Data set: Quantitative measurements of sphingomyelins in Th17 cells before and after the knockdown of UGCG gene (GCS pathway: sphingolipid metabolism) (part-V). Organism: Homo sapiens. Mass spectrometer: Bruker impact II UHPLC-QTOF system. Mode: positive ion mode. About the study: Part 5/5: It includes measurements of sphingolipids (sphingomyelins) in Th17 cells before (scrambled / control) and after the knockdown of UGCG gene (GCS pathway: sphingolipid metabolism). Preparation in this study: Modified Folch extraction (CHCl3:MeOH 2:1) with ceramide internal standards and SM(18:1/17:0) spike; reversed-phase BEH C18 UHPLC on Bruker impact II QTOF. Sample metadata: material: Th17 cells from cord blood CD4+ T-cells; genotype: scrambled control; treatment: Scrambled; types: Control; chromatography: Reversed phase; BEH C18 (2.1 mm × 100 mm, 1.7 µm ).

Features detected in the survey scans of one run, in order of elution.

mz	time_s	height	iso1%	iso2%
931.521	353	1.2e3	-	-
733.762	353	1.1e3	-	-
949.479	353	1.1e3	-	-
734.027	353	1.1e3	-	-
751.566	353	1.0e3	-	-
880.497	353	1.0e3	-	-
925.514	353	9.3e2	-	-
871.404	353	9.2e2	-	-
894.416	353	8.0e2	-	-
864.459	353	3.7e3	45	-
932.492	353	3.7e3	50	-
894.367	353	2.9e3	36	38
888.473	353	2.6e3	55	-
922.452	353	2.2e3	-	-
958.493	353	1.7e3	60	-
732.317	353	1.6e3	-	-
733.414	353	1.3e3	-	-
909.485	353	1.0e3	-	-
921.385	353	7.8e2	-	-
907.482	354	5.5e3	-	-
892.512	354	2.5e3	-	-
868.403	354	2.3e3	-	-
892.370	354	2.3e3	52	-
880.435	354	2.2e3	-	-
930.444	354	1.5e3	-	-
905.400	354	1.1e3	-	-
946.408	354	9.1e2	-	-
583.321	354	8.4e2	-	-
683.498	354	1.5e3	-	-
793.588	354	1.5e3	-	-
932.451	354	1.0e3	-	-
829.674	354	9.5e2	-	-
684.821	354	8.8e2	89	-
599.514	355	4.4e3	46	-
838.607	355	8.2e2	-	-
637.469	355	3.3e3	38	-
621.496	355	3.3e3	38	-
885.541	355	2.9e3	49	-
575.500	355	2.1e3	46	-
621.532	355	1.6e3	58	-
549.413	355	1.2e3	-	-
805.581	355	1.0e3	81	-
709.494	355	9.6e2	-	-
755.478	355	8.5e2	-	-
848.504	356	4.0e3	-	-
549.484	356	2.9e3	42	-
874.549	356	2.3e3	-	-
760.484	356	2.2e3	48	-
778.441	356	1.8e3	39	51
686.468	356	1.8e3	-	-
728.459	356	1.7e3	-	-
804.526	356	1.6e3	54	-
788.551	356	1.6e3	-	-
816.396	356	1.2e3	-	-
800.423	356	1.0e3	-	-
774.407	356	8.3e2	-	-
551.500	356	5.8e3	45	-
859.526	356	5.4e3	52	-
513.368	356	4.6e3	37	-
872.518	356	2.6e3	48	-
580.411	356	2.2e3	49	-
564.436	356	2.2e3	-	-
492.438	356	1.9e3	-	-
633.482	356	1.8e3	40	-
661.524	356	1.6e3	-	-
659.497	356	1.4e3	-	-
752.423	356	1.4e3	-	-
735.473	356	1.2e3	-	-
875.502	356	1.2e3	-	-
660.494	356	9.9e2	66	-
684.493	356	9.4e2	-	-
861.462	356	8.8e2	-	-
790.381	356	8.8e2	-	-
523.469	356	8.7e2	-	-
832.577	357	4.2e3	48	-
881.506	357	1.6e3	53	-
670.147	357	1.2e3	63	-
492.400	357	1.1e3	-	-
475.412	357	1.0e3	-	-
497.393	357	9.4e2	-	-
419.313	357	8.8e2	-	-
565.386	357	8.4e2	-	-
615.454	357	7.8e2	-	-
646.408	357	7.6e2	-	-
942.534	357	1.9e3	67	-
958.507	357	1.9e3	-	-
655.471	357	1.0e3	66	-
428.239	357	9.8e2	-	-
263.099	357	9.4e2	-	-
375.344	357	9.1e2	-	-
558.481	357	8.4e2	-	-
998.280	358	2.9e3	91	100
307.032	358	1.9e3	-	-
520.505	358	1.5e3	55	-
538.517	358	1.1e3	-	-
371.099	358	1.0e3	-	-
412.264	358	1.0e3	-	-
384.104	358	9.1e2	-	-
457.269	358	8.5e2	-	-
796.581	358	1.8e3	64	-
229.892	358	1.3e3	-	-
595.411	358	8.6e2	-	-
688.518	358	8.2e2	-	-
326.207	359	1.6e3	-	-
820.614	359	9.8e2	-	-
380.335	359	9.7e2	-	-
239.147	359	8.8e2	-	-
657.402	359	2.4e3	48	61
842.413	359	1.6e3	45	50
387.232	359	1.3e3	-	-
508.374	359	1.3e3	-	-
554.454	359	1.2e3	-	-
225.205	359	1.1e3	-	-
226.950	359	1.1e3	-	-
623.444	359	1.0e3	-	-
476.304	359	9.5e2	-	-
655.502	359	9.1e2	-	-
222.890	359	8.9e2	-	-
826.437	359	7.6e2	-	-
764.517	360	5.1e3	50	-
698.508	360	3.0e3	61	22
864.635	360	1.6e3	50	-
398.433	360	1.4e3	-	-
804.457	360	1.1e3	-	-
601.516	360	1.1e3	-	-
565.350	360	9.5e2	-	-
431.239	360	9.2e2	-	-
360.360	360	9.1e2	-	-
616.459	360	8.5e2	-	-
817.401	360	7.7e2	-	-
834.217	360	2.9e3	67	68
728.498	360	2.0e3	39	-
411.198	360	1.4e3	-	-
816.584	360	1.3e3	41	-
569.364	360	1.1e3	-	-
856.523	360	1.0e3	-	-
787.489	360	9.6e2	-	-
818.396	360	7.7e2	-	-
806.546	361	4.0e3	-	-
594.240	361	2.6e3	45	43
734.469	361	1.1e3	-	-
273.007	361	1.1e3	-	-
319.282	361	9.5e2	-	-
672.494	361	7.8e2	-	-
705.516	361	7.7e2	-	-
762.595	361	7.7e2	-	-
856.579	361	7.6e2	-	-
386.230	361	5.2e3	-	-
713.525	361	3.0e3	-	-
790.568	361	2.9e3	70	-
830.507	361	1.9e3	-	-
831.512	361	1.7e3	82	56
579.415	361	1.6e3	-	-
712.521	361	1.3e3	-	-
817.190	361	1.2e3	79	75
793.493	361	1.2e3	-	-
771.596	361	1.1e3	-	-
231.890	361	1.1e3	-	-
834.506	361	8.8e2	-	-
314.322	361	8.7e2	-	-
495.233	361	8.5e2	-	-
920.493	361	8.4e2	-	-
640.461	361	8.3e2	70	-
275.256	361	7.6e2	-	-
810.540	362	2.0e3	-	-
496.229	362	1.2e3	-	-
485.299	362	8.6e2	-	-
744.257	362	7.8e2	-	-
784.522	362	5.0e3	53	-
410.195	362	4.7e3	-	-
776.557	362	2.9e3	61	-
836.538	362	1.7e3	-	-
563.464	362	1.6e3	37	-
863.546	362	1.4e3	-	-
812.461	362	1.3e3	-	-
794.502	362	1.3e3	-	-
291.017	362	1.2e3	-	-
788.496	362	1.2e3	-	-
878.506	362	9.8e2	-	-
858.593	362	9.7e2	-	-
904.519	362	9.7e2	-	-
601.422	362	8.9e2	-	-
593.440	362	8.4e2	-	-
507.377	362	8.1e2	-	-
772.520	363	5.5e3	44	16
758.507	363	5.3e3	45	30
551.501	363	4.9e3	43	-
523.352	363	2.6e3	42	-
808.489	363	1.8e3	57	81
835.497	363	1.4e3	-	-
874.564	363	1.3e3	-	-
733.503	363	1.2e3	-	-
368.218	363	1.1e3	-	-
237.909	363	9.6e2	-	-
244.877	363	9.3e2	-	-
430.179	363	7.9e2	-	-
894.479	363	7.6e2	-	-
767.510	363	4.5e3	-	-
850.417	363	2.4e3	62	81
874.383	363	1.7e3	41	84
353.298	363	1.6e3	50	-
879.515	363	1.4e3	-	-
874.518	363	1.2e3	-	-
852.455	363	1.1e3	-	-
834.443	363	1.0e3	-	-
814.463	363	9.1e2	-	-
387.214	363	8.6e2	-	-
837.494	363	8.4e2	-	-
552.407	363	7.9e2	-	-
836.443	363	7.6e2	-	-
848.366	364	3.2e3	45	97
769.505	364	2.9e3	-	-
786.525	364	1.8e3	50	-
511.352	364	1.5e3	-	-
590.532	364	1.4e3	-	-
868.430	364	1.4e3	-	-
811.532	364	1.3e3	-	-
784.465	364	1.3e3	60	-
583.505	364	1.2e3	-	-
833.581	364	1.1e3	-	-
371.238	364	1.1e3	-	-
830.472	364	9.0e2	-	-
929.660	364	8.8e2	109	-
864.548	364	8.0e2	-	-
660.486	364	7.7e2	-	-
532.381	364	7.6e2	-	-
786.444	364	3.9e3	48	62
790.533	364	3.5e3	-	-
808.428	364	3.3e3	48	49
762.479	364	2.8e3	43	-
490.423	364	2.6e3	33	-
473.397	364	1.9e3	-	-
771.560	364	1.5e3	-	-
852.368	364	1.3e3	-	-
904.461	364	7.5e2	-	-
705.360	365	4.7e3	39	48
798.598	365	2.4e3	59	-
602.414	365	2.0e3	-	-
822.464	365	1.9e3	-	-
806.507	365	1.6e3	-	-
795.504	365	1.5e3	-	-
679.475	365	1.1e3	-	-
854.430	365	8.6e2	-	-
873.523	365	8.6e2	-	-
547.469	365	8.6e2	-	-
284.292	365	8.4e2	-	-
880.391	365	8.3e2	-	-
804.485	365	7.8e2	-	-
242.924	365	7.8e2	-	-
754.477	365	4.8e3	46	44
849.493	365	2.6e3	81	-
911.557	365	2.4e3	49	-
594.424	365	2.2e3	54	-
774.250	365	1.5e3	69	70
889.573	365	1.4e3	52	-
866.482	365	1.3e3	-	-
578.451	365	1.2e3	-	-
798.502	365	1.2e3	-	-
853.444	365	1.2e3	-	-
838.443	365	1.1e3	-	-
855.438	365	1.0e3	-	-
672.525	365	8.2e2	-	-
414.068	365	7.9e2	-	-
824.466	365	7.6e2	-	-
571.427	365	7.5e2	-	-
875.542	366	4.3e3	65	-
847.496	366	3.9e3	-	-
891.517	366	2.3e3	66	-
863.470	366	1.6e3	66	65
861.665	366	1.6e3	-	-
887.436	366	1.1e3	-	-
889.431	366	1.1e3	-	-
839.460	366	9.9e2	-	-
879.402	366	9.3e2	-	-
551.405	366	2.0e3	-	-
837.549	366	1.2e3	-	-
226.104	366	1.2e3	-	-
717.382	366	1.1e3	-	-
907.649	366	1.1e3	105	-
394.350	366	9.4e2	-	-
943.528	366	9.1e2	-	-
495.438	367	1.5e3	-	-
748.537	367	1.3e3	76	-
826.506	367	8.7e2	-	-
851.474	367	8.2e2	-	-
848.664	367	2.5e3	64	27
814.532	367	2.4e3	54	-
823.270	367	1.7e3	76	-
734.522	367	1.6e3	-	-
838.526	367	1.4e3	73	68
573.488	367	1.0e3	-	-
862.668	367	9.8e2	-	-
807.425	367	8.6e2	-	-
718.438	367	8.5e2	-	-
521.454	367	8.0e2	-	-
795.358	367	7.6e2	-	-
725.372	368	5.1e3	47	60
694.493	368	3.1e3	59	-
821.439	368	2.2e3	55	71
793.409	368	2.1e3	58	70
1387.803	368	1.7e3	90	86
530.475	368	1.3e3	-	-
556.491	368	1.3e3	-	-
663.216	368	1.3e3	-	-
862.629	368	1.2e3	-	-
760.522	368	1.2e3	-	-
663.691	368	1.1e3	-	-
885.636	368	1.1e3	55	-
664.614	368	1.1e3	-	-
1075.700	368	1.0e3	-	-
663.761	368	9.8e2	-	-
663.858	368	9.7e2	-	-
596.522	368	9.6e2	-	-
719.475	368	8.4e2	-	-
1347.863	368	5.1e3	96	44
792.600	368	4.0e3	58	-
1325.883	368	3.9e3	99	42
707.488	368	3.3e3	-	-
764.532	368	2.9e3	54	-
825.268	368	2.0e3	45	48
702.584	368	2.0e3	-	-
753.420	368	1.9e3	-	-
759.528	368	1.7e3	-	-
663.243	368	1.4e3	-	-
664.322	368	1.3e3	-	-
535.429	368	1.1e3	-	-
663.110	368	1.0e3	-	-
663.788	368	9.1e2	-	-
726.459	368	8.7e2	-	-
638.471	368	8.2e2	-	-
638.605	368	8.0e2	-	-
904.726	368	7.6e2	-	-
824.610	368	7.6e2	-	-
833.299	369	2.3e3	46	99
835.217	369	2.0e3	82	46
762.554	369	1.7e3	74	-
778.552	369	1.6e3	-	-
793.360	369	1.3e3	-	-
972.674	369	1.2e3	73	-
735.527	369	9.9e2	-	-
817.552	369	9.3e2	-	-
536.501	369	7.5e2	-	-
730.534	369	3.4e3	49	-
572.486	369	3.0e3	-	-
593.415	369	1.9e3	-	-
886.138	369	1.2e3	-	-
591.532	369	9.7e2	-	-
696.491	370	4.4e3	42	-
648.493	370	3.2e3	44	-
212.895	370	8.5e2	-	-
275.256	370	7.7e2	-	-
344.226	370	7.7e2	-	-
408.366	370	7.6e2	-	-
523.470	370	7.6e2	-	-
704.519	370	4.3e3	50	-
655.563	370	2.7e3	55	-
346.153	370	9.4e2	-	-
688.517	370	8.1e2	-	-
684.200	370	8.0e2	-	-
419.313	370	7.9e2	-	-
808.509	370	7.7e2	-	-
721.581	371	3.6e3	-	-
782.493	371	2.5e3	-	-
863.625	371	1.2e3	68	-
876.527	371	1.1e3	-	-
581.558	371	9.2e2	-	-
363.308	371	9.1e2	-	-
222.891	371	8.6e2	-	-
780.494	371	3.8e3	-	-
577.420	371	3.4e3	43	34
832.579	371	3.4e3	61	-
603.436	371	2.9e3	41	-
694.631	371	2.5e3	55	-
758.533	371	2.3e3	-	-
849.556	371	2.2e3	-	-
872.518	371	2.0e3	57	-
521.393	371	1.3e3	-	-
326.207	371	1.1e3	-	-
582.505	371	1.1e3	-	-
508.374	371	8.5e2	-	-
629.452	371	8.0e2	-	-
807.512	371	7.6e2	-	-
635.384	372	1.7e3	-	-
561.447	372	1.4e3	-	-
587.461	372	1.3e3	-	-
620.434	372	1.3e3	-	-
644.492	372	1.2e3	-	-
789.763	372	3.9e3	-	-
619.431	372	1.9e3	-	-
307.032	372	1.9e3	-	-
411.197	372	1.1e3	-	-
696.575	372	9.2e2	-	-
716.549	372	8.0e2	-	-
308.051	372	8.0e2	-	-
655.468	372	7.9e2	-	-
414.267	372	7.8e2	-	-
713.525	373	2.3e3	-	-
546.506	373	1.3e3	-	-
788.757	373	1.1e3	-	-
864.124	373	1.1e3	-	-
